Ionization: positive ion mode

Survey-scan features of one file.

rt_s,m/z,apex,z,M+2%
301,198.939,1.3e4,1,12
301,316.054,1.2e4,-,-
301,318.876,9.9e3,-,-
301,273.955,8.7e3,-,-
301,280.099,7.9e3,-,-
301,214.089,4.3e4,-,-
301,414.299,3.4e4,1,4
301,167.011,2.0e4,-,-
301,184.002,1.2e4,-,-
301,488.269,6.5e3,1,-
301,432.308,5.2e3,1,-
301,472.301,4.6e3,-,-
302,142.976,2.8e4,-,-
302,272.933,1.0e4,-,-
303,139.017,8.3e3,-,-
303,272.257,8.6e3,-,-
303,134.116,8.2e3,-,-
303,254.246,5.9e3,-,-
303,128.950,1.8e4,-,-
304,215.092,4.6e3,-,-
304,239.966,1.3e4,-,-
305,169.045,5.8e3,-,-
305,200.236,4.8e4,1,-
306,97.991,4.5e4,-,-
307,491.229,4.8e4,1,49
307,288.291,3.1e4,1,-
307,537.204,1.3e4,1,11
307,318.107,1.3e4,1,48
307,535.207,1.2e4,1,-
307,443.233,1.0e4,1,-
307,215.158,3.7e4,-,-
308,391.193,7.1e3,1,30
310,254.246,1.4e4,1,-
310,348.214,5.7e3,1,-
310,348.989,7.4e3,-,-
310,350.986,6.8e3,-,-
311,214.252,2.2e4,1,-
311,158.026,2.0e4,-,-
312,208.942,6.2e3,-,-
312,110.008,1.2e4,-,-
